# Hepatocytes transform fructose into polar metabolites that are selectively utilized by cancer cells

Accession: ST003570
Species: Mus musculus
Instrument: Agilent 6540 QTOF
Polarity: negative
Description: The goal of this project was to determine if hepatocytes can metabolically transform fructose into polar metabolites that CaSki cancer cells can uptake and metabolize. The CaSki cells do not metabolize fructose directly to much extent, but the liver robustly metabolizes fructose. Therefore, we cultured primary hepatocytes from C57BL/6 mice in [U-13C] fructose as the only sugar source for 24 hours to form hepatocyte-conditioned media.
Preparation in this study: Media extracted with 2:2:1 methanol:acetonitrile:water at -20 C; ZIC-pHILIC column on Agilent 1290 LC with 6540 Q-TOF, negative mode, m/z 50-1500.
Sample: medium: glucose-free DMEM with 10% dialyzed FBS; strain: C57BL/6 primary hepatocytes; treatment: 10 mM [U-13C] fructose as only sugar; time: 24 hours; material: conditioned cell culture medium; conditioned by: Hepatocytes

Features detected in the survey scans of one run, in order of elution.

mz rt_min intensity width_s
107.934 4.02 8.6e2 19
127.898 4.02 7.8e2 31
137.037 4.04 2.7e3 21
689.341 4.04 1.9e3 19
795.306 4.04 1.7e3 26
244.912 4.04 1.2e3 12
155.053 4.04 8.7e2 9
848.797 4.04 8.2e2 9
656.354 4.05 1.8e3 19
96.980 4.05 1.8e3 36
815.300 4.05 1.6e3 18
699.906 4.05 1.3e3 14
185.977 4.05 1.2e3 11
338.912 4.05 1.1e3 24
944.815 4.05 1.0e3 12
1113.203 4.05 8.9e2 7
160.949 4.05 8.8e2 7
490.974 4.05 8.4e2 14
594.964 4.07 1.3e3 27
1123.767 4.07 1.2e3 20
954.251 4.07 1.1e3 58
818.868 4.07 1.1e3 10
1189.737 4.07 1.0e3 13
276.047 4.07 1.0e3 11
641.049 4.07 9.8e2 6
124.970 4.07 9.4e2 7
1030.785 4.07 8.5e2 7
236.055 4.09 3.0e3 16
284.272 4.09 2.2e3 135
216.099 4.09 1.7e3 25
911.836 4.09 1.4e3 15
324.983 4.09 1.3e3 6
444.425 4.09 1.3e3 12
342.019 4.09 1.2e3 10
997.804 4.09 1.1e3 14
325.187 4.09 1.1e3 71
891.837 4.09 1.0e3 12
700.607 4.09 9.2e2 18
339.205 4.09 8.9e2 13
785.883 4.09 8.2e2 9
272.025 4.09 8.0e2 6
307.119 4.09 7.7e2 13
447.984 4.10 2.8e3 15
659.915 4.10 2.7e3 15
977.808 4.10 1.5e3 11
254.065 4.10 1.4e3 16
699.613 4.10 1.3e3 17
218.104 4.10 1.1e3 10
391.438 4.10 1.0e3 14
1027.229 4.10 1.0e3 18
1166.187 4.10 8.6e2 19
1242.741 4.10 7.1e2 8
116.935 4.12 2.4e3 7
871.844 4.12 1.9e3 13
1083.773 4.12 1.9e3 15
185.079 4.12 1.5e3 16
765.880 4.12 1.4e3 14
848.288 4.12 1.4e3 25
1229.731 4.12 1.4e3 20
494.974 4.12 1.3e3 38
1017.798 4.12 1.1e3 8
142.019 4.12 1.1e3 16
1007.235 4.12 1.0e3 17
924.815 4.12 1.0e3 21
488.973 4.12 1.0e3 21
149.005 4.12 9.4e2 8
1060.223 4.12 8.9e2 17
548.833 4.12 8.3e2 20
944.946 4.12 8.3e2 8
1103.751 4.12 7.3e2 10
294.182 4.12 7.0e2 10
709.336 4.14 1.8e3 20
901.271 4.14 1.2e3 53
921.268 4.14 1.2e3 39
944.826 4.14 1.0e3 8
196.940 4.14 9.9e2 12
1167.764 4.14 9.3e2 6
522.818 4.14 8.1e2 18
1015.673 4.14 7.1e2 8
742.322 4.15 1.9e3 21
219.104 4.15 1.8e3 13
150.097 4.15 1.2e3 8
174.960 4.15 1.1e3 63
171.137 4.15 1.0e3 12
121.031 4.15 9.9e2 16
1113.204 4.15 9.5e2 12
1142.646 4.15 9.3e2 7
203.866 4.15 8.5e2 10
368.045 4.15 8.1e2 10
868.287 4.17 1.7e3 19
346.875 4.17 1.5e3 42
547.832 4.17 1.5e3 82
324.979 4.17 1.2e3 18
237.937 4.17 7.9e2 9
946.701 4.17 7.6e2 8
909.717 4.17 7.5e2 7
57.058 4.19 2.2e3 8
106.006 4.19 1.4e3 17
135.951 4.19 1.1e3 25
134.977 4.19 1.1e3 18
165.077 4.19 9.9e2 14
312.015 4.20 1.2e3 34
295.973 4.20 1.1e3 8
974.246 4.20 1.1e3 25
218.099 4.20 9.9e2 6
280.992 4.20 8.4e2 13
217.096 4.22 1.3e3 13
124.974 4.22 1.1e3 64
1015.692 4.22 7.7e2 8
107.936 4.22 7.1e2 10
352.864 4.22 7.0e2 8
456.840 4.24 1.2e3 46
368.890 4.24 1.2e3 16
348.042 4.24 1.0e3 7
294.187 4.24 9.5e2 5
59.016 4.24 8.7e2 9
1037.147 4.24 6.9e2 8
185.973 4.25 1.5e3 15
325.194 4.25 9.9e2 7
115.001 4.25 6.9e2 12
190.008 4.27 1.1e3 13
1017.037 4.27 8.3e2 8
877.711 4.29 1.7e3 17
364.885 4.29 9.5e2 15
328.907 4.29 9.2e2 30
895.372 4.29 9.1e2 6
203.870 4.29 8.8e2 44
894.950 4.29 6.8e2 8
105.940 4.30 1.1e3 17
824.952 4.30 9.4e2 12
932.704 4.30 8.2e2 56
340.909 4.30 8.2e2 13
873.380 4.30 8.0e2 13
377.986 4.30 7.2e2 9
732.107 4.30 7.2e2 6
979.327 4.30 7.1e2 11
628.772 4.30 6.9e2 8
336.903 4.32 1.8e3 48
171.080 4.32 1.2e3 6
277.928 4.32 1.1e3 35
614.803 4.32 8.7e2 10
131.969 4.32 8.1e2 12
180.993 4.32 7.4e2 10
146.982 4.34 1.8e3 77
826.738 4.34 1.1e3 62
428.842 4.34 1.1e3 38
206.049 4.34 1.1e3 25
860.054 4.34 9.2e2 13
280.987 4.34 8.1e2 25
311.170 4.34 8.0e2 19
490.977 4.34 7.8e2 11
348.887 4.35 1.4e3 13
174.964 4.35 1.3e3 6
1142.633 4.35 1.2e3 21
1003.677 4.35 1.2e3 19
105.936 4.35 1.2e3 10
143.034 4.35 1.1e3 64
1089.642 4.35 1.1e3 25
613.309 4.35 9.8e2 7
719.777 4.35 8.4e2 9
169.098 4.35 8.1e2 20
607.922 4.35 7.7e2 12
1052.361 4.35 6.8e2 6
338.912 4.37 1.2e3 47
250.944 4.37 1.2e3 32
272.022 4.37 1.1e3 44
523.936 4.37 1.0e3 14
456.836 4.37 1.0e3 7
352.002 4.37 9.9e2 23
895.365 4.37 9.2e2 6
719.265 4.37 8.8e2 19
1015.675 4.37 7.7e2 8
983.679 4.39 1.4e3 13
950.694 4.39 1.3e3 27
290.033 4.39 7.5e2 7
944.025 4.39 7.0e2 14
501.955 4.40 1.1e3 25
825.235 4.40 9.7e2 26
395.993 4.40 8.8e2 9
1109.639 4.40 7.8e2 12
239.057 4.40 7.7e2 9
966.012 4.40 7.6e2 13
312.011 4.42 1.8e3 27
629.904 4.42 8.4e2 9
355.876 4.42 7.8e2 18
176.059 4.44 1.8e3 16
142.920 4.44 1.8e3 28
416.846 4.44 1.4e3 38
135.948 4.44 1.3e3 24
255.985 4.44 1.1e3 19
246.036 4.44 9.7e2 13
364.880 4.44 8.9e2 15
339.201 4.44 7.3e2 6
57.058 4.45 2.2e3 25
184.062 4.45 1.6e3 23
171.961 4.45 1.2e3 6
522.811 4.45 9.1e2 34
507.018 4.45 8.9e2 10
149.003 4.45 7.8e2 8
241.217 4.45 6.9e2 10
